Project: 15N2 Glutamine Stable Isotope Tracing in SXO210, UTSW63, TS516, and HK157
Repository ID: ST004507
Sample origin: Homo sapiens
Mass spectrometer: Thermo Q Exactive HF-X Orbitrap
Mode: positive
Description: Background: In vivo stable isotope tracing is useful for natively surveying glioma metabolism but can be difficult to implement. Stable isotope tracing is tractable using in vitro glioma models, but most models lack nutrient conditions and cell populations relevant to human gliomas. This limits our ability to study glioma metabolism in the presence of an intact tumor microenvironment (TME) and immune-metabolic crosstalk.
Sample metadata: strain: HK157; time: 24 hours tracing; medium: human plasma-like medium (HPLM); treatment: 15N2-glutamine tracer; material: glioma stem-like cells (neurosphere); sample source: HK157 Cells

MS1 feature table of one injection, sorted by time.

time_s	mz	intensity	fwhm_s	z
377	344.980	4.6e4	19	-
377	368.943	2.1e4	14	-
378	266.865	1.4e5	29	-
378	278.955	8.8e4	16	-
378	290.883	5.9e4	16	-
378	282.839	5.7e4	34	-
378	372.829	5.0e4	29	-
378	348.868	4.4e4	15	-
378	242.961	3.2e4	16	-
378	388.803	3.1e4	28	-
378	302.916	2.5e4	14	-
378	304.899	2.2e4	40	-
378	220.971	2.1e4	11	-
379	375.098	2.0e5	11	1
379	239.094	9.9e4	74	-
379	391.072	8.3e4	14	1
379	262.977	5.5e4	18	-
379	435.036	5.2e4	9	-
379	73.077	2.8e4	20	-
379	225.042	2.5e4	40	-
379	451.009	2.3e4	7	-
381	158.012	1.4e5	41	-
381	160.043	7.4e4	8	-
381	94.045	7.0e4	49	-
381	144.960	2.3e4	7	-
382	262.981	1.5e5	16	-
382	247.004	1.3e5	16	-
382	413.053	8.1e4	12	-
382	419.061	5.5e4	9	-
382	318.947	3.5e4	16	-
382	331.108	3.3e4	9	-
382	302.973	3.1e4	18	-
382	228.006	2.2e4	29	-
382	114.037	2.1e4	6	-
383	309.126	1.8e5	11	1
383	397.079	8.8e4	12	1
383	177.987	8.2e4	7	-
383	234.917	6.0e4	15	-
383	199.969	3.4e4	5	-
383	369.064	3.4e4	6	-
383	274.910	3.4e4	16	-
383	250.949	2.9e4	15	-
383	294.929	2.7e4	14	-
383	138.027	2.4e4	11	-
383	384.918	2.3e4	13	-
384	206.027	5.0e4	16	-
384	226.987	3.0e4	11	-
384	89.107	3.0e4	7	-
384	113.071	2.4e4	15	-
384	249.001	2.2e4	11	-
385	136.940	1.9e5	64	-
385	162.013	1.4e5	8	-
385	222.055	1.0e5	23	-
385	88.022	3.2e4	13	-
385	138.938	2.9e4	13	-
385	81.988	2.4e4	18	-
386	156.113	9.2e4	49	-
388	131.129	7.1e4	12	-
389	117.067	1.5e5	6	-
389	354.168	1.0e5	9	-
389	224.830	9.3e4	6	-
389	306.080	7.8e4	8	-
389	220.043	7.8e4	8	-
389	124.024	7.7e4	22	-
389	162.050	7.2e4	8	-
389	321.965	7.0e4	8	-
389	163.053	6.9e4	10	-
389	261.069	5.9e4	9	-
389	184.062	5.4e4	40	-
389	302.046	5.3e4	10	-
389	200.023	4.7e4	10	-
390	322.054	3.7e5	5	-
390	191.982	2.6e5	6	-
390	71.068	2.3e5	7	-
390	297.079	1.9e5	6	-
390	138.052	1.6e5	6	-
390	255.065	1.5e5	5	-
390	313.053	1.5e5	7	-
390	70.066	1.5e5	7	-
390	200.027	1.3e5	10	-
390	214.038	1.3e5	9	-
390	277.047	9.9e4	7	-
390	73.076	8.6e4	23	-
390	231.975	8.4e4	7	-
390	185.059	8.4e4	23	-
390	166.054	8.3e4	6	-
390	106.086	7.7e4	13	-
390	420.114	7.5e4	8	-
390	879.960	7.2e4	7	-
390	239.087	7.1e4	8	-
390	235.080	7.0e4	12	-
390	115.743	6.3e4	7	-
390	284.098	5.4e4	13	-
390	371.121	4.7e4	8	-
390	337.939	4.5e4	10	-
390	233.967	4.4e4	8	-
390	77.630	3.6e4	10	-
390	260.985	3.6e4	7	-
391	94.929	3.2e5	36	-
391	74.097	1.1e5	7	-
